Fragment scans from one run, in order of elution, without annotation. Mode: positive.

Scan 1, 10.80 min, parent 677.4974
115.087=2
123.046=2
135.117=3
184.072=4
186.086=2
199.103=2
215.089=2
281.130=2
293.165=3
295.128=2
338.104=2
338.263=2
352.293=2
366.302=2
369.106=3
397.346=2
401.135=3
421.245=2
422.249=2
465.226=7
478.321=2
480.249=3
503.246=4
503.316=2
549.289=5
551.353=2
575.265=3
576.271=2
593.275=7
635.290=2
649.300=3
658.448=2
674.081=2
674.457=9
675.464=4
677.496=100

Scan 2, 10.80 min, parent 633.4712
115.093=2
155.071=2
243.123=3
297.203=2
325.214=2
349.255=2
381.182=3
419.321=2
432.445=2
461.226=2
486.349=2
507.329=3
561.291=4
562.298=3
563.316=2
607.295=1
630.452=1
631.434=1
631.466=6
631.555=2
633.469=100

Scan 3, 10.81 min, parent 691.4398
161.097=3
184.077=4
187.072=3
205.086=15
206.094=4
207.097=2
223.099=6
233.082=8
234.084=3
251.092=48
252.094=7
261.109=2
269.103=9
280.162=2
325.166=6
327.166=3
352.287=3
353.286=2
366.301=3
449.178=2
517.331=2
519.293=10
520.296=5
573.406=2
575.347=3
576.347=3
579.322=3
580.311=2
629.469=2
631.413=9
632.422=3
633.417=3
688.472=12
688.544=3
689.475=10
691.439=100

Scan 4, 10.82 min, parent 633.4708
101.062=2
111.043=2
137.138=2
141.049=2
142.059=2
156.075=2
199.113=2
243.124=1
259.113=1
321.694=2
362.144=2
381.291=2
381.331=1
393.230=1
395.036=2
461.232=2
507.325=2
561.288=4
562.278=1
629.375=2
629.959=2
630.558=6
631.376=2
633.469=100

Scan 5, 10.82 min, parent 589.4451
161.089=2
167.074=3
186.087=4
193.050=4
196.067=2
199.093=2
211.062=4
243.117=2
255.041=2
307.112=3
369.151=2
421.255=3
426.178=2
459.256=3
461.236=3
462.234=2
463.306=3
473.233=2
475.456=2
487.241=8
488.257=4
489.265=3
491.262=3
533.274=2
546.256=2
559.269=3
560.277=3
561.285=17
562.281=4
565.283=2
565.322=3
586.495=2
586.544=3
586.607=2
587.420=2
589.443=100

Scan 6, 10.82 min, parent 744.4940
107.086=4
109.103=4
117.074=4
120.964=14
121.098=6
131.089=6
145.995=7
164.008=10
175.147=4
176.991=5
184.074=33
185.092=5
201.169=8
279.269=4
292.297=5
359.257=16
371.089=6
390.273=6
415.173=4
417.240=6
425.357=4
461.197=18
469.127=4
519.402=5
568.540=9
581.501=6
603.472=6
607.504=19
629.522=5
701.461=9
702.457=4
741.474=6
741.561=5
741.621=5
742.548=7
744.496=100

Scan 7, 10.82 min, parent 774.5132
146.979=5
184.075=32
195.158=5
196.067=5
219.140=4
242.153=12
277.109=13
288.158=7
295.125=6
306.176=9
313.271=7
316.154=8
332.154=8
334.163=30
337.125=5
352.179=10
454.325=5
465.143=4
495.193=5
542.339=5
590.508=12
591.519=8
596.510=5
602.361=5
654.467=8
655.467=6
662.387=8
714.489=19
715.496=5
771.404=6
771.555=4
772.419=5
772.490=18
772.643=4
772.900=5
774.510=100

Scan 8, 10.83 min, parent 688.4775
105.069=8
131.087=14
184.076=8
187.075=17
189.091=17
205.085=40
207.101=8
215.073=12
223.097=11
233.081=33
251.092=100
252.092=15
262.147=9
269.102=40
279.157=8
308.156=9
325.165=18
326.170=10
327.173=7
407.165=8
459.269=9
497.309=9
516.326=7
519.287=44
520.294=13
547.478=12
548.476=9
574.337=13
575.354=12
576.345=21
579.309=23
631.415=26
632.416=15
685.434=15
686.459=24
688.473=90

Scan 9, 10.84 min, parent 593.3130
127.033=4
211.059=5
213.076=6
421.228=4
433.237=6
447.209=5
448.221=4
460.225=14
461.232=24
462.232=13
463.245=4
473.227=7
474.237=5
475.207=4
479.261=7
487.253=6
488.258=6
505.248=4
533.260=13
534.267=7
535.259=4
547.280=5
559.274=4
560.293=4
561.285=100
562.287=37
563.291=7
564.278=4
565.311=5
566.287=5
589.440=7
590.448=45
591.294=25
591.388=27
591.447=20
593.311=100

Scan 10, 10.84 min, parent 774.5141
145.834=5
146.977=5
183.116=5
184.073=28
216.096=5
231.095=6
242.152=13
260.164=9
270.150=6
277.105=8
288.157=12
306.168=5
313.272=6
332.155=5
333.160=6
334.166=16
359.259=6
449.379=5
490.239=7
542.349=6
543.348=7
590.510=9
601.365=5
602.358=10
603.373=5
655.476=9
662.382=5
714.495=19
716.502=5
770.520=8
771.505=5
771.575=7
772.502=16
772.625=4
772.678=5
774.513=100

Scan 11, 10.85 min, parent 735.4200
124.997=5
184.072=26
185.079=6
190.055=3
226.180=4
271.088=3
310.313=3
353.104=3
359.258=3
366.310=3
393.073=3
394.060=3
397.100=11
398.104=4
398.148=3
403.115=4
425.096=47
426.104=5
457.122=67
458.127=11
459.120=8
495.323=3
569.495=3
593.487=4
594.497=2
597.491=6
635.530=3
703.397=3
731.544=8
732.474=5
733.461=3
733.537=6
733.640=4
735.421=100

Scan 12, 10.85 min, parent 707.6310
116.071=13
125.133=5
135.117=7
144.071=5
184.074=21
185.074=7
259.162=6
268.265=5
273.140=4
306.125=5
313.132=4
320.262=5
323.311=4
331.129=4
350.241=5
356.118=5
361.284=8
366.300=36
366.350=6
367.307=18
377.175=5
384.311=9
403.112=11
425.370=8
426.377=4
429.130=5
435.140=7
481.198=6
568.725=6
569.488=5
703.653=8
704.523=7
705.456=5
705.514=10
705.594=4
707.630=100

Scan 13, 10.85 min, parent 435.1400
157.082=5
181.120=6
211.084=5
213.068=4
216.088=6
229.098=8
242.070=9
251.079=7
255.074=6
257.092=6
269.093=20
270.101=8
271.068=6
271.108=5
272.069=7
272.114=6
281.087=4
285.087=5
287.069=7
297.082=10
298.101=7
299.100=9
307.072=6
311.100=6
313.120=11
315.111=5
331.094=5
331.123=5
375.116=17
376.125=8
385.095=6
386.107=4
403.113=100
404.116=28
433.384=5
433.441=35

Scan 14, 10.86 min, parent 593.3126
95.085=4
137.058=4
157.078=4
165.053=6
211.059=6
419.241=5
432.252=4
433.236=8
445.200=4
447.210=10
449.237=10
450.238=4
460.225=14
461.233=34
462.241=8
463.244=4
473.226=5
474.238=7
481.274=4
504.325=4
517.250=6
533.252=15
534.255=7
535.268=4
536.295=4
550.300=4
561.285=75
562.290=33
563.289=10
565.318=4
589.443=9
590.447=60
591.298=10
591.385=28
591.443=17
593.311=100

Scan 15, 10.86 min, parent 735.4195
91.056=4
147.112=4
181.054=6
184.074=51
185.074=4
185.107=4
186.079=3
190.055=4
237.238=4
253.071=6
271.078=5
290.066=4
323.106=4
383.213=5
384.200=5
397.098=17
398.103=4
404.117=5
425.096=65
426.101=14
427.112=3
457.122=56
458.123=21
459.128=3
479.977=5
597.479=4
731.474=4
731.528=3
731.575=4
732.512=4
732.557=4
733.418=3
733.491=7
733.541=10
733.647=5
735.420=100

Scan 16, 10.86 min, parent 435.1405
121.097=5
135.119=5
213.096=3
227.089=4
228.087=4
239.082=3
242.066=5
242.104=3
243.077=12
244.078=4
257.096=6
269.095=28
270.098=10
271.107=6
273.087=3
279.069=5
281.092=12
283.076=5
287.061=3
297.088=11
299.099=6
300.100=3
307.063=3
313.118=6
315.096=5
329.113=5
331.108=4
375.125=11
376.117=8
385.110=6
390.354=4
403.115=100
404.116=16
405.119=4
433.438=22
435.146=3

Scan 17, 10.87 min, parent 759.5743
124.999=8
145.098=6
148.060=6
166.063=5
167.046=5
184.075=84
185.083=6
204.081=5
206.138=6
239.208=5
252.023=5
266.210=8
274.239=9
275.282=6
284.223=10
302.231=9
338.105=5
359.268=6
371.331=5
399.117=5
415.042=4
423.197=5
435.134=5
535.335=11
612.520=29
613.523=12
647.447=20
648.445=7
738.541=6
741.546=4
756.483=5
756.509=8
757.383=7
757.427=7
757.577=18
759.570=100

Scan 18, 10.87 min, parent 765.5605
116.884=3
125.000=4
167.953=3
184.074=100
185.078=7
185.994=2
186.081=4
236.152=5
242.149=3
257.130=3
314.054=4
335.094=3
500.399=5
501.404=4
580.395=3
587.462=2
589.473=3
591.506=3
625.528=3
702.456=3
750.547=4
750.637=3
761.614=3
762.587=5
762.624=5
763.424=4
765.557=33

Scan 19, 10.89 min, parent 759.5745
124.998=9
148.060=11
184.043=6
184.073=73
185.078=11
186.074=4
186.094=5
238.214=7
267.205=4
267.287=4
284.222=11
302.233=8
337.104=6
338.109=4
338.150=4
347.375=5
353.121=5
357.132=6
359.260=4
364.271=4
370.332=4
389.344=5
398.093=4
535.319=7
536.310=6
574.524=4
612.521=13
612.597=5
613.526=12
647.448=13
649.458=4
755.560=6
756.333=4
756.581=4
757.569=15
759.572=100

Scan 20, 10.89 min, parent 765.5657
95.091=3
99.130=3
108.848=2
124.997=3
126.116=3
167.979=4
178.092=2
184.074=100
185.074=4
187.111=2
236.144=3
261.179=3
266.864=3
279.143=3
313.270=3
315.196=2
334.166=4
486.336=2
488.396=3
500.385=3
501.396=3
589.531=2
590.513=6
605.475=5
723.425=4
761.539=2
761.577=4
761.642=2
762.563=3
762.656=3
763.584=3
763.692=3
765.559=24

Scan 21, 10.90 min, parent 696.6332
123.116=35
143.085=14
224.100=14
233.089=13
235.092=12
237.218=35
251.091=43
252.095=16
270.103=14
279.158=12
301.083=23
308.151=12
316.278=17
320.296=13
322.314=12
352.284=84
353.290=18
366.301=43
366.346=12
367.305=29
380.320=24
381.324=12
384.310=12
425.379=13
512.318=12
609.364=12
616.203=15
634.480=15
635.437=14
683.544=19
692.465=36
693.452=75
693.606=35
694.453=29
694.610=15
696.632=100

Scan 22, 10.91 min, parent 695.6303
116.070=14
175.071=5
177.087=6
187.077=10
205.085=8
206.088=5
215.070=6
233.076=7
234.082=9
237.219=6
238.145=5
251.093=13
252.093=12
269.100=7
270.110=6
322.317=5
352.285=37
353.287=15
354.292=5
366.298=22
367.299=6
380.314=7
381.156=8
411.359=14
412.364=5
425.372=5
459.264=6
519.289=13
520.331=6
572.407=5
632.434=8
691.447=13
692.446=41
693.464=11
693.617=7
695.627=100

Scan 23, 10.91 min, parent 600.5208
151.078=7
161.059=18
179.070=31
189.054=22
197.080=14
207.066=53
225.076=100
227.084=7
281.137=17
282.136=8
292.261=27
299.147=14
310.273=42
311.281=10
321.129=11
328.279=7
337.194=7
377.203=12
386.286=9
411.273=37
412.275=11
413.288=6
433.258=17
467.334=10
489.309=11
490.314=10
493.274=19
523.397=7
545.381=13
564.498=16
565.499=11
582.507=22
583.508=13
597.516=13
598.576=8
600.517=38

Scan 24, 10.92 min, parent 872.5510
184.075=21
280.165=6
298.176=6
305.105=7
326.174=11
327.190=6
331.160=7
344.184=14
345.191=10
372.180=9
390.190=17
390.280=6
443.287=8
581.362=9
605.399=6
620.445=9
631.386=6
700.398=9
701.391=7
701.442=6
752.510=7
753.515=11
791.597=7
812.522=16
813.547=14
813.595=7
814.558=7
815.584=8
824.607=6
852.417=6
868.630=8
869.572=9
869.650=11
870.086=9
870.583=9
872.550=100

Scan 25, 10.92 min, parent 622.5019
113.068=13
115.087=66
116.071=21
133.093=21
136.125=11
141.015=17
159.075=10
161.127=16
186.119=17
319.312=17
323.303=12
337.099=23
340.361=21
347.310=21
348.305=10
357.310=16
365.317=17
366.300=25
383.324=20
423.653=17
476.220=16
477.202=11
577.277=11
591.304=10
592.304=13
604.426=17
604.651=16
607.542=10
619.426=13
620.584=18
622.498=100

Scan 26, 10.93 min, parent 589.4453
111.041=3
137.045=3
186.091=1
199.096=2
215.094=2
243.118=2
250.172=4
251.198=1
296.257=5
337.165=3
427.678=3
463.293=4
464.310=1
528.413=2
550.484=2
568.485=4
569.482=1
570.422=2
582.562=3
586.400=1
586.504=3
586.572=2
587.410=3
587.480=2
589.444=100

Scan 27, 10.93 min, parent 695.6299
115.086=4
116.073=12
117.079=5
121.103=5
161.100=4
184.071=6
191.076=4
205.087=7
206.090=7
207.098=5
228.085=7
233.085=5
251.092=14
252.096=10
306.284=5
308.298=4
326.198=8
352.285=38
353.285=7
354.289=4
366.302=11
367.304=11
380.314=5
402.271=5
464.242=6
557.485=4
593.267=5
631.417=4
632.448=6
633.429=5
633.472=5
691.440=7
692.442=34
693.449=18
693.620=18
695.630=100

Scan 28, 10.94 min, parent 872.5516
184.074=20
308.169=6
326.175=10
327.175=5
336.159=5
344.183=15
354.170=5
359.247=7
372.180=5
390.193=18
400.261=6
423.238=4
431.281=7
605.407=4
625.537=5
692.485=4
700.396=5
713.489=6
752.509=11
754.541=5
812.527=16
813.544=13
814.556=6
815.537=8
840.608=5
868.630=8
870.581=12
870.639=12
872.551=100

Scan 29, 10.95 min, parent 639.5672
115.085=12
129.102=8
133.084=10
159.076=7
282.274=12
366.313=7
379.328=9
397.343=6
441.329=10
518.494=5
636.439=6
636.491=6
636.595=12
637.371=9
637.542=13
637.554=13
639.565=100

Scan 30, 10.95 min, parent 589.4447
109.098=3
111.041=2
124.109=3
127.038=4
152.066=3
155.067=2
156.074=7
157.086=3
180.076=2
186.085=4
199.094=4
215.090=2
250.175=2
337.159=2
405.215=2
425.674=3
463.308=5
464.328=4
502.237=3
503.323=3
561.290=3
586.333=2
586.441=4
586.479=2
586.565=2
587.382=5
587.433=5
587.469=3
587.548=3
589.442=100

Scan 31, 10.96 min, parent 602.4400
133.065=25
151.075=12
161.060=52
165.054=7
179.069=22
189.056=12
190.059=9
207.065=54
208.071=8
225.077=90
226.082=11
281.138=11
292.264=10
299.148=13
300.157=6
310.274=20
321.132=7
360.177=7
377.189=6
378.189=8
411.277=17
412.286=7
433.256=42
434.255=7
488.300=14
490.311=15
491.315=11
493.279=15
523.401=12
524.406=7
545.382=41
546.381=13
564.500=7
600.421=26
600.523=14
602.439=100

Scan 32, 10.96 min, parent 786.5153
146.983=4
184.074=64
185.077=4
254.156=5
272.162=7
273.143=5
282.149=7
288.126=4
292.162=4
300.159=12
301.151=4
305.109=4
318.171=16
319.169=5
328.154=11
329.157=6
346.166=14
364.176=5
442.217=4
552.362=5
554.348=5
614.361=7
616.374=5
666.430=4
666.477=7
667.474=5
668.499=4
670.425=4
675.389=5
726.486=11
727.492=9
728.495=4
782.578=5
783.564=6
784.601=6
786.514=100

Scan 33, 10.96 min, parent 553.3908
159.112=5
165.095=6
173.129=9
264.273=5
278.278=4
282.277=13
300.288=11
402.323=7
533.403=6
537.541=4
550.530=11
550.632=16
551.368=11
551.406=11
551.516=7
551.644=10
553.391=100

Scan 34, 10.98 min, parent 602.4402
133.064=4
151.074=4
161.060=21
179.070=20
180.067=6
189.054=9
197.080=8
207.064=33
225.077=46
226.083=8
281.143=9
321.130=4
337.202=4
376.174=4
377.191=4
378.192=7
399.241=5
411.274=11
412.274=5
433.253=19
434.260=5
488.300=5
490.313=14
491.317=5
493.275=12
523.387=5
545.384=11
546.374=6
583.505=4
599.397=5
599.436=4
599.467=5
600.422=27
600.508=5
600.566=4
602.440=100

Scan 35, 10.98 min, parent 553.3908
217.124=4
223.136=4
244.093=5
269.169=4
282.280=8
296.298=4
300.282=5
315.054=3
385.197=3
397.298=3
412.349=4
480.229=5
538.512=5
550.411=4
550.538=7
550.624=7
551.309=6
551.369=6
551.407=10
551.534=4
551.635=7
553.388=100

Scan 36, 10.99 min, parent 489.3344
177.119=8
299.243=7
487.326=11
487.370=5
487.423=5
489.334=100

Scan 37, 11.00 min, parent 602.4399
152.078=4
161.057=9
179.068=7
207.065=18
225.075=26
226.078=4
234.187=4
281.135=5
321.131=4
337.203=4
376.174=3
377.196=5
378.187=4
379.197=4
381.171=7
411.274=6
412.271=4
433.256=4
435.254=3
465.366=3
467.333=4
488.295=5
490.315=16
491.317=5
492.333=5
493.278=4
524.408=4
545.381=10
546.389=5
579.421=3
582.525=5
599.566=5
600.421=16
600.483=4
600.515=5
602.438=100

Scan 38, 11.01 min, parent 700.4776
111.117=3
123.116=3
150.091=4
165.053=4
184.072=4
230.153=3
246.149=6
247.123=4
256.132=7
261.107=4
265.102=4
274.144=11
275.147=3
292.154=7
302.137=9
303.139=3
317.173=5
320.150=21
321.156=5
322.155=3
366.301=4
394.224=4
416.201=6
417.212=3
528.328=17
529.324=6
584.391=6
588.354=11
640.451=11
641.457=4
642.454=4
644.427=4
697.638=4
698.523=4
698.639=3
700.473=100

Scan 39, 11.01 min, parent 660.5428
95.087=8
109.099=5
111.045=7
118.052=8
133.104=13
135.081=6
137.132=6
197.188=13
219.096=8
222.220=5
223.225=11
247.212=7
251.195=10
265.225=9
275.197=10
292.223=12
309.201=8
310.237=15
311.223=28
323.301=10
328.247=16
346.256=8
359.145=7
475.324=5
489.343=7
495.281=5
496.716=8
546.486=10
624.528=14
642.543=10
643.535=10
644.546=6
657.486=8
657.636=12
658.375=10
660.543=100

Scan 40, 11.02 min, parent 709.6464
116.072=13
157.110=4
175.140=4
183.073=4
184.072=6
188.230=4
207.105=6
209.123=3
233.228=5
250.255=6
251.235=5
269.263=5
279.092=6
321.310=4
322.310=4
328.241=5
334.671=5
336.145=4
361.270=5
361.330=4
362.272=3
365.203=3
366.154=4
366.300=41
367.302=22
369.304=4
380.321=4
381.308=6
473.753=4
569.487=3
705.456=4
706.458=9
707.487=9
707.571=7
707.630=35
709.646=100

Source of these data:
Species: Cyanobacteria
Mass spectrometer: maXis
Preparation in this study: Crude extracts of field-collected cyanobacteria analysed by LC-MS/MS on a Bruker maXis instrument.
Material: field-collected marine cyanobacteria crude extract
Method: maXis LC-MS/MS
Project: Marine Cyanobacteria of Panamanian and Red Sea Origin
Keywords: cyanobacteria
